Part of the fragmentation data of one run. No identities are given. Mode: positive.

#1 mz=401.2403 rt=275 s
143.073 = 48%
157.067 = 41%
165.092 = 41%
206.165 = 57%
211.124 = 48%
227.093 = 44%
255.162 = 43%
261.042 = 42%
273.231 = 48%
286.131 = 52%
287.159 = 47%
335.392 = 55%
367.922 = 48%
399.211 = 100%

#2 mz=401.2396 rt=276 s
121.063 = 65%
181.119 = 68%
211.145 = 65%
216.072 = 66%
266.158 = 60%
269.699 = 70%
281.949 = 91%
289.187 = 100%
318.249 = 62%
319.055 = 65%
349.208 = 61%
355.267 = 67%
361.211 = 64%
399.212 = 77%

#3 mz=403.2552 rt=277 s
207.172 = 16%
235.165 = 17%
236.112 = 16%
250.047 = 17%
251.131 = 16%
261.148 = 15%
289.181 = 28%
301.176 = 24%
321.175 = 16%
329.167 = 16%
340.120 = 16%
383.222 = 29%
384.720 = 16%
401.229 = 100%

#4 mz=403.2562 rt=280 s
133.101 = 40%
137.122 = 33%
229.082 = 37%
247.031 = 34%
253.122 = 39%
265.170 = 41%
315.110 = 34%
331.224 = 35%
332.674 = 35%
351.138 = 35%
388.249 = 52%
400.231 = 39%
401.179 = 83%
401.227 = 100%

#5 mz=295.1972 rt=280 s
111.046 = 10%
122.070 = 9%
137.057 = 19%
147.083 = 8%
163.008 = 9%
163.120 = 8%
200.064 = 8%
231.172 = 9%
241.128 = 8%
249.181 = 26%
277.178 = 100%
278.180 = 20%
293.175 = 12%
293.204 = 24%

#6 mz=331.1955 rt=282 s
138.063 = 66%
175.145 = 41%
200.165 = 49%
218.154 = 44%
251.191 = 74%
274.181 = 47%
278.182 = 75%
279.181 = 92%
280.189 = 58%
287.199 = 47%
291.924 = 49%
295.112 = 47%
307.040 = 47%
329.171 = 100%

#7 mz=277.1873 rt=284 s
109.063 = 9%
111.046 = 10%
125.057 = 14%
129.071 = 7%
133.099 = 8%
137.059 = 100%
138.059 = 8%
149.093 = 12%
151.069 = 7%
189.164 = 8%
203.180 = 9%
221.191 = 10%
231.178 = 15%
249.183 = 18%

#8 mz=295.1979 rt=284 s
111.044 = 6%
121.105 = 6%
137.058 = 39%
147.115 = 8%
179.111 = 6%
183.112 = 6%
221.187 = 8%
231.171 = 13%
249.184 = 22%
250.194 = 5%
277.180 = 100%
278.182 = 8%
279.185 = 5%
293.220 = 6%

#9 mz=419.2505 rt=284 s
137.059 = 46%
147.117 = 47%
149.021 = 53%
168.084 = 42%
222.007 = 53%
241.130 = 44%
243.038 = 48%
294.975 = 42%
308.269 = 43%
327.244 = 52%
331.148 = 45%
382.140 = 100%
417.222 = 92%
417.259 = 98%

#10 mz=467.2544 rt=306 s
105.069 = 37%
158.074 = 33%
163.143 = 39%
177.022 = 43%
190.025 = 33%
219.128 = 36%
285.182 = 37%
367.887 = 49%
372.690 = 47%
377.154 = 40%
391.246 = 58%
442.361 = 43%
448.317 = 35%
465.280 = 100%

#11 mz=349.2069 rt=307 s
121.059 = 22%
122.068 = 26%
142.079 = 27%
152.081 = 24%
192.140 = 22%
219.170 = 24%
222.005 = 24%
226.991 = 26%
236.172 = 24%
275.145 = 25%
276.150 = 24%
323.267 = 24%
333.245 = 100%
334.239 = 26%

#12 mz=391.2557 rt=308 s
113.058 = 11%
121.019 = 14%
143.082 = 12%
222.082 = 13%
239.171 = 11%
271.162 = 11%
274.924 = 11%
305.169 = 12%
344.197 = 11%
351.114 = 11%
372.333 = 11%
373.234 = 100%
374.239 = 21%
389.229 = 12%

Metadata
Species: Cyanobacteria
Mass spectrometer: maXis
Preparation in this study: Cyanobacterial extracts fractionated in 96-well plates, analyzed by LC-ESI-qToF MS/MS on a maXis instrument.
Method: LC-ESI-qToF MS/MS, maXis
Data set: Cyanobacteria
